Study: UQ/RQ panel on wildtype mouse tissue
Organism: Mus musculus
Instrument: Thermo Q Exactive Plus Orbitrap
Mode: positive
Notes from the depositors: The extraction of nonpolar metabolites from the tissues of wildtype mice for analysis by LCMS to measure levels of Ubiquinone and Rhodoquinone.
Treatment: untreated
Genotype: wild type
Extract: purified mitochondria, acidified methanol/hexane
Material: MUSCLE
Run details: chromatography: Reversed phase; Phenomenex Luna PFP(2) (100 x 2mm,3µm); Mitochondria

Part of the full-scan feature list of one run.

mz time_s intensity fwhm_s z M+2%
752.528 3 1.2e4 3 1 -
816.711 9 1.5e4 8 - -
752.538 9 1.3e4 7 - -
846.619 9 1.6e4 22 - -
720.555 10 1.3e4 2 - -
793.574 11 1.2e4 3 - -
812.516 14 2.1e4 19 - -
840.569 15 1.4e4 17 - -
720.560 17 1.4e4 8 - -
752.534 17 1.3e4 14 - -
816.711 20 1.4e4 13 - -
763.607 23 1.5e4 13 - -
752.534 25 1.4e4 1 - -
721.148 25 1.7e4 2 1 -
666.246 25 3.3e4 5 - -
765.180 26 3.9e4 3 1 47
797.113 26 1.5e4 1 - -
716.434 26 1.3e4 3 2 -
893.236 26 1.2e4 2 - -
731.178 26 4.6e4 3 1 -
869.274 26 3.1e4 3 1 -
777.130 26 2.8e4 4 - -
747.155 26 1.8e4 1 - -
672.412 26 1.8e4 3 - -
877.261 26 1.7e4 4 - -
823.112 26 1.5e4 1 - -
923.203 26 1.2e4 2 - -
628.386 26 1.5e4 4 2 -
781.147 26 1.2e4 1 - -
837.184 26 3.6e4 2 1 -
901.213 26 3.5e4 2 1 -
737.161 26 2.1e4 3 - -
733.216 26 2.1e4 3 - -
762.150 26 2.1e4 1 - -
786.180 26 1.9e4 2 - -
872.256 26 1.7e4 3 - -
738.153 26 4.2e4 3 - -
671.202 26 3.0e4 4 - -
691.199 26 2.5e4 3 1 -
763.128 26 1.9e4 3 - -
613.177 26 1.3e4 1 - -
793.232 27 4.3e4 3 2 -
885.254 27 2.8e4 3 - -
846.310 27 2.5e4 5 1 -
751.176 27 2.2e4 2 1 67
615.185 27 2.0e4 2 - -
776.122 27 1.8e4 2 - -
891.259 27 1.8e4 3 - -
785.242 27 3.5e4 2 2 -
623.671 27 1.8e4 3 2 -
667.246 27 1.7e4 3 - -
846.615 27 1.6e4 1 - -
921.216 27 1.6e4 3 - -
606.370 27 1.4e4 4 2 -
871.253 27 4.4e4 3 - -
650.396 27 1.8e4 4 2 -
747.148 27 1.6e4 2 - -
694.422 27 1.6e4 4 2 -
743.171 27 2.7e4 3 1 -
705.716 27 2.2e4 3 - -
697.219 27 2.1e4 3 - -
711.203 27 4.7e4 3 - -
794.231 27 1.5e4 3 2 -
964.281 27 1.5e4 3 2 -
613.169 27 1.5e4 2 - -
867.284 27 1.5e4 3 2 -
672.913 27 1.3e4 2 2 -
876.769 27 1.2e4 1 - -
909.268 27 2.8e4 3 - -
734.149 27 2.0e4 2 - -
846.606 27 1.8e4 1 - -
840.558 28 1.7e4 1 - -
801.683 28 1.4e4 2 - -
641.369 28 1.3e4 4 - -
882.268 28 1.2e4 1 - -
756.553 28 1.7e4 2 - -
778.135 28 1.5e4 4 - -
722.503 28 2.4e4 5 - -
762.168 28 1.3e4 2 - -
695.207 28 3.1e4 3 - -
687.226 28 1.6e4 2 - -
628.515 28 2.0e4 4 - -
621.437 28 1.3e4 2 - -
686.241 28 4.8e4 2 - -
718.577 28 2.7e4 2 1 -
768.565 28 2.4e4 4 - -
706.540 28 2.2e4 2 1 -
744.580 28 1.9e4 3 - -
724.528 28 1.8e4 3 1 -
600.472 28 1.7e4 4 - -
642.516 28 1.6e4 3 1 -
688.523 28 1.5e4 5 1 -
681.485 28 1.5e4 8 - -
742.554 28 1.5e4 2 - -
703.697 28 1.4e4 2 - -
686.541 28 1.3e4 2 - -
696.223 29 4.3e4 3 2 -
720.584 29 4.0e4 2 1 -
634.454 29 3.3e4 4 1 -
812.630 29 3.1e4 2 - -
748.532 29 3.1e4 2 - -
940.776 29 2.6e4 2 - -
912.774 29 2.6e4 2 1 -
894.697 29 2.5e4 2 1 -
915.763 29 2.3e4 2 - -
702.528 29 2.3e4 3 1 -
838.647 29 2.1e4 1 - -
672.526 29 2.0e4 2 1 -
716.549 29 1.6e4 3 - -
851.264 29 1.6e4 3 - -
731.590 29 1.5e4 2 - -
614.484 29 1.5e4 6 - -
734.160 29 1.4e4 2 - -
780.560 29 1.4e4 4 - -
667.238 29 1.4e4 3 - -
651.535 29 1.3e4 4 - -
772.610 29 1.3e4 2 - -
802.668 29 1.2e4 2 - -
870.699 29 4.9e4 2 1 -
914.763 29 4.8e4 2 1 -
720.580 29 4.4e4 2 1 -
844.688 29 4.3e4 2 1 -
794.574 29 3.4e4 2 - -
813.518 29 3.4e4 3 - -
860.757 29 3.1e4 2 1 -
952.769 29 3.0e4 2 1 -
885.749 29 2.9e4 2 - -
898.733 29 2.7e4 2 1 -
678.480 29 2.7e4 4 1 -
752.546 29 2.7e4 3 1 52
978.790 29 2.6e4 2 1 50
644.499 29 2.5e4 4 1 -
730.568 29 2.3e4 3 - -
714.702 29 2.1e4 1 - -
801.689 29 2.1e4 2 - -
751.544 29 2.0e4 4 - -
846.633 29 1.8e4 1 - -
711.709 29 1.8e4 3 - -
778.552 29 1.7e4 4 - -
606.556 29 1.6e4 5 - -
804.559 29 1.5e4 3 - -
950.757 29 1.2e4 3 1 -
717.286 29 1.2e4 1 - -
648.380 29 1.9e4 2 - -
874.257 29 1.8e4 3 - -
827.285 29 1.8e4 1 - -
780.158 29 1.7e4 4 - -
719.206 29 1.6e4 2 2 -
817.465 29 1.4e4 3 - -
830.697 29 1.3e4 2 - -
826.168 29 1.3e4 2 - -
814.533 29 1.3e4 4 - -
840.579 29 1.3e4 2 - -
695.710 29 1.2e4 3 - -
728.557 29 1.2e4 2 - -
889.261 29 1.9e4 4 2 -
692.406 29 1.6e4 2 - -
820.596 29 1.4e4 3 - -
922.723 29 1.3e4 1 - -
727.209 29 4.3e4 2 - -
608.388 29 3.2e4 2 1 -
721.243 29 2.8e4 2 1 -
652.412 29 2.8e4 1 1 -
601.244 29 2.7e4 1 - -
604.349 29 2.2e4 1 - -
696.436 29 1.5e4 2 - -
756.555 29 2.6e4 2 1 -
776.565 29 1.8e4 4 - -
786.184 29 1.3e4 1 - -
837.546 30 1.8e4 3 - -
644.250 30 4.7e4 1 - -
794.565 30 2.1e4 1 - -
718.567 30 1.2e4 1 - -
747.248 30 3.5e4 1 - -
643.217 30 3.4e4 0 - -
779.275 30 2.9e4 1 - -
764.532 30 2.8e4 1 - -
720.567 30 1.7e4 1 - -
621.165 30 1.5e4 1 - -
655.145 30 4.4e4 1 - -
673.117 30 3.4e4 1 - -
657.137 30 2.5e4 1 - -
603.408 30 2.5e4 1 - -
627.170 30 1.5e4 1 - -
652.208 30 1.3e4 1 - -
900.735 30 4.1e4 1 - -
795.204 30 3.0e4 1 - -
923.330 30 2.7e4 1 - -
940.371 30 2.6e4 1 - -
752.238 30 2.5e4 1 - -
629.719 30 2.1e4 1 2 -
787.604 30 1.7e4 2 - -
658.508 30 1.4e4 5 - -
925.341 31 3.8e4 2 - -
617.728 31 3.7e4 1 - -
736.931 31 3.3e4 2 - -
748.268 31 3.2e4 2 2 -
620.171 31 3.1e4 1 - -
619.732 31 2.9e4 2 - -
725.785 31 2.0e4 1 - -
